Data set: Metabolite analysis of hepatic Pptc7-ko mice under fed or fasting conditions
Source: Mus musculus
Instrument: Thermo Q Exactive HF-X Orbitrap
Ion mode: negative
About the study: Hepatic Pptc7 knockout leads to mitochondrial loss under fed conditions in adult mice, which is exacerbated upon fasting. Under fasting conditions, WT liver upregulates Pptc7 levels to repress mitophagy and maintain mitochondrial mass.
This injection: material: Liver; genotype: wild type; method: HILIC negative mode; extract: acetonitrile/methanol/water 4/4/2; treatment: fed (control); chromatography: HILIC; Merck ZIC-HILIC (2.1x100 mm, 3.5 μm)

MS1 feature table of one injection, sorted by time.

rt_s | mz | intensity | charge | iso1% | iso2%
746 | 204.9357 | 7.7e5 | - | - | -
747 | 114.9353 | 5.9e5 | - | - | -
747 | 101.0234 | 3.2e6 | - | - | -
747 | 124.0063 | 3.1e6 | - | - | -
747 | 202.9384 | 2.1e6 | - | - | -
747 | 136.9902 | 1.4e6 | - | - | -
749 | 253.0861 | 7.1e5 | - | - | -
750 | 141.0459 | 6.1e5 | - | - | -
754 | 76.9689 | 6.7e5 | - | - | -
754 | 136.9902 | 1.5e6 | - | - | -
755 | 133.0133 | 1.8e6 | - | - | -
755 | 91.0291 | 1.2e6 | 1 | 9 | -
755 | 96.9750 | 9.5e5 | - | - | -
755 | 116.0244 | 1.2e6 | - | - | -
755 | 114.9353 | 5.1e5 | - | - | -
757 | 140.9854 | 1.1e6 | - | - | -
757 | 84.9501 | 9.7e5 | - | - | -
757 | 146.8491 | 6.0e5 | - | - | -
760 | 174.9466 | 2.0e6 | - | - | -
760 | 136.9902 | 1.5e6 | - | - | -
760 | 141.0468 | 5.8e5 | - | - | -
760 | 73.0284 | 9.6e5 | - | - | -
765 | 124.0006 | 1.2e6 | - | - | -
767 | 140.9854 | 1.2e6 | - | - | -
768 | 76.9684 | 5.6e5 | - | - | -
769 | 136.9902 | 1.5e6 | - | - | -
769 | 124.0006 | 1.2e6 | - | - | -
770 | 76.9689 | 6.5e5 | - | - | -
770 | 141.0469 | 5.3e5 | - | - | -
771 | 143.0209 | 9.1e5 | - | - | -
773 | 78.9580 | 5.3e6 | - | - | -
773 | 222.0144 | 2.5e6 | - | - | -
773 | 84.9501 | 9.7e5 | - | - | -
774 | 217.9886 | 2.5e6 | - | - | -
774 | 295.9662 | 1.7e6 | - | - | -
776 | 91.0291 | 1.1e6 | - | - | -
776 | 99.0058 | 5.7e5 | - | - | -
779 | 78.9580 | 1.7e6 | - | - | -
779 | 116.0244 | 1.0e6 | - | - | -
779 | 84.9501 | 9.6e5 | - | - | -
783 | 154.0266 | 2.0e6 | - | - | -
784 | 140.9853 | 8.8e5 | - | - | -
784 | 76.9689 | 7.9e5 | - | - | -
787 | 88.0393 | 2.2e6 | - | - | -
787 | 116.0244 | 1.1e6 | - | - | -
789 | 84.9501 | 1.1e6 | - | - | -
791 | 76.9688 | 8.2e5 | - | - | -
793 | 168.0423 | 1.0e6 | - | - | -
793 | 140.9852 | 8.6e5 | - | - | -
793 | 154.9651 | 5.4e5 | - | - | -
794 | 84.9501 | 1.2e6 | - | - | -
795 | 88.0394 | 2.0e6 | - | - | -
795 | 154.8760 | 1.9e6 | - | - | -
795 | 172.8099 | 1.7e6 | - | - | -
795 | 232.6944 | 7.9e5 | - | - | -
796 | 116.0244 | 1.2e6 | - | - | -
796 | 155.1242 | 9.8e5 | - | - | -
796 | 173.1025 | 8.6e5 | - | - | -
796 | 306.0765 | 5.4e5 | - | - | -
798 | 73.0284 | 8.5e5 | - | - | -
798 | 136.9902 | 1.8e6 | - | - | -
798 | 252.9240 | 1.1e6 | - | - | -
799 | 76.9689 | 8.1e5 | - | - | -
802 | 172.9977 | 5.1e5 | - | - | -
803 | 140.9853 | 8.6e5 | - | - | -
803 | 91.0291 | 1.3e6 | - | - | -
803 | 194.0582 | 7.7e5 | - | - | -
804 | 234.9137 | 5.1e5 | - | - | -
807 | 84.9501 | 1.3e6 | - | - | -
808 | 136.9902 | 1.9e6 | - | - | -
809 | 116.9275 | 6.9e5 | - | - | -
812 | 76.9689 | 8.6e5 | - | - | -
813 | 84.9501 | 1.4e6 | - | - | -
817 | 84.9501 | 1.5e6 | - | - | -
817 | 73.0284 | 9.6e5 | - | - | -
819 | 101.0234 | 2.1e6 | - | - | -
819 | 84.9501 | 1.3e6 | - | - | -
820 | 88.0393 | 1.8e6 | 1 | 6 | -
822 | 101.0234 | 1.9e6 | - | - | -
822 | 76.9689 | 7.4e5 | - | - | -
823 | 155.1282 | 7.5e5 | - | - | -
823 | 173.1071 | 6.9e5 | - | - | -
824 | 88.0394 | 1.8e6 | - | - | -
824 | 154.9651 | 5.9e5 | - | - | -
828 | 76.9689 | 8.0e5 | - | - | -
828 | 136.9349 | 5.1e5 | - | - | -
831 | 84.9501 | 1.3e6 | - | - | -
832 | 154.9656 | 6.1e5 | - | - | -
832 | 172.9152 | 5.7e5 | - | - | -
833 | 192.0424 | 1.6e6 | 1 | 7 | -
834 | 76.9689 | 8.7e5 | - | - | -
836 | 101.0234 | 2.0e6 | - | - | -
839 | 141.1229 | 6.9e5 | - | - | -
839 | 155.0374 | 5.7e5 | - | - | -
840 | 84.9501 | 1.5e6 | - | - | -
840 | 140.9853 | 9.0e5 | - | - | -
842 | 96.9686 | 2.6e6 | - | - | -
843 | 101.0234 | 2.0e6 | - | - | -
843 | 88.0394 | 1.9e6 | - | - | -
844 | 155.1237 | 8.0e5 | - | - | -
844 | 173.1020 | 7.2e5 | - | - | -
844 | 337.8977 | 5.4e5 | - | - | -
846 | 101.0233 | 1.9e6 | - | - | -
847 | 76.9689 | 9.1e5 | - | - | -
848 | 136.9902 | 2.1e6 | - | - | -
848 | 84.9501 | 1.3e6 | - | - | -
851 | 136.9902 | 2.1e6 | - | - | -
852 | 88.0393 | 1.7e6 | - | - | -
854 | 120.0373 | 9.1e5 | - | - | -
855 | 84.9501 | 1.5e6 | - | - | -
855 | 122.9843 | 5.3e5 | - | - | -
856 | 78.9580 | 2.3e6 | - | - | -
856 | 133.0133 | 2.4e6 | - | - | -
856 | 191.0191 | 9.0e5 | - | - | -
856 | 415.9905 | 7.8e5 | 1 | 20 | -
856 | 356.0237 | 5.3e5 | - | - | -
857 | 336.8984 | 2.0e6 | - | - | -
858 | 116.9275 | 6.0e5 | - | - | -
859 | 194.9053 | 8.3e5 | - | - | -
860 | 155.0354 | 6.3e5 | - | - | -
861 | 84.9501 | 1.5e6 | - | - | -
862 | 76.9688 | 8.8e5 | - | - | -
863 | 154.9672 | 5.7e5 | - | - | -
863 | 101.0234 | 1.8e6 | - | - | -
864 | 335.9023 | 5.8e5 | - | - | -
865 | 154.8760 | 1.3e6 | - | - | -
865 | 155.1239 | 6.8e5 | - | - | -
865 | 173.1021 | 5.7e5 | - | - | -
865 | 155.0372 | 5.9e5 | - | - | -
866 | 101.0234 | 1.8e6 | - | - | -
867 | 74.0237 | 6.2e5 | - | - | -
867 | 140.9853 | 1.0e6 | - | - | -
871 | 136.9902 | 2.2e6 | - | - | -
871 | 133.0133 | 1.9e6 | - | - | -
877 | 68.0131 | 5.4e5 | - | - | -
879 | 96.9686 | 1.8e6 | - | - | -
879 | 116.0244 | 1.2e6 | - | - | -
879 | 140.9853 | 1.1e6 | - | - | -
879 | 154.9651 | 7.2e5 | - | - | -
879 | 172.9160 | 5.7e5 | - | - | -
880 | 76.9689 | 9.3e5 | - | - | -
882 | 84.9501 | 1.5e6 | - | - | -
882 | 155.0354 | 6.6e5 | - | - | -
883 | 91.0291 | 1.1e6 | - | - | -
883 | 136.9349 | 5.5e5 | - | - | -
887 | 96.9686 | 1.9e6 | - | - | -
887 | 155.1239 | 1.0e6 | - | - | -
887 | 141.1229 | 5.5e5 | - | - | -
888 | 154.9673 | 6.2e5 | - | - | -
889 | 154.8760 | 1.7e6 | - | - | -
889 | 172.8100 | 1.4e6 | - | - | -
889 | 140.9076 | 8.7e5 | - | - | -
889 | 232.6945 | 7.4e5 | - | - | -
889 | 155.1280 | 5.3e5 | - | - | -
890 | 173.1021 | 6.1e5 | - | - | -
891 | 76.9689 | 9.7e5 | - | - | -
893 | 75.0077 | 5.9e5 | - | - | -
893 | 173.0003 | 5.5e5 | - | - | -
895 | 96.9686 | 1.6e6 | - | - | -
895 | 84.9501 | 1.5e6 | - | - | -
896 | 120.0373 | 9.3e5 | - | - | -
897 | 140.9853 | 1.2e6 | - | - | -
902 | 155.1243 | 7.7e5 | - | - | -
902 | 173.1027 | 6.0e5 | - | - | -
903 | 88.0393 | 1.8e6 | - | - | -
903 | 154.8758 | 1.4e6 | - | - | -
903 | 172.8097 | 1.1e6 | - | - | -
903 | 140.9074 | 6.9e5 | - | - | -
903 | 232.6941 | 5.9e5 | - | - | -
904 | 140.9852 | 1.1e6 | - | - | -
905 | 101.0234 | 1.6e6 | - | - | -
906 | 155.9460 | 1.6e6 | - | - | -
906 | 155.0357 | 6.8e5 | - | - | -
906 | 172.9979 | 5.7e5 | - | - | -
907 | 172.8099 | 1.1e6 | - | - | -
907 | 155.1281 | 6.2e5 | - | - | -
908 | 96.9686 | 1.6e6 | - | - | -
908 | 140.9852 | 1.2e6 | - | - | -
908 | 88.0394 | 1.4e6 | - | - | -
915 | 133.0133 | 1.4e6 | - | - | -
916 | 101.0234 | 1.6e6 | - | - | -
916 | 451.8747 | 7.6e5 | - | - | -
916 | 373.8972 | 1.3e6 | - | - | -
916 | 547.8629 | 1.0e6 | - | - | -
916 | 474.8405 | 6.3e5 | - | - | -
916 | 396.8645 | 6.1e5 | - | - | -
917 | 237.9499 | 1.4e6 | - | - | -
918 | 140.9853 | 1.2e6 | - | - | -
918 | 154.9659 | 7.3e5 | - | - | -
918 | 172.9161 | 6.1e5 | - | - | -
920 | 91.0291 | 1.2e6 | - | - | -
920 | 155.1243 | 7.0e5 | - | - | -
920 | 172.9168 | 6.1e5 | - | - | -
922 | 136.9349 | 5.4e5 | - | - | -
923 | 88.0393 | 1.3e6 | - | - | -
926 | 154.8760 | 1.4e6 | - | - | -
926 | 172.8100 | 1.2e6 | - | - | -
926 | 155.1240 | 7.9e5 | - | - | -
926 | 140.9074 | 6.6e5 | - | - | -
926 | 173.1024 | 6.6e5 | - | - | -
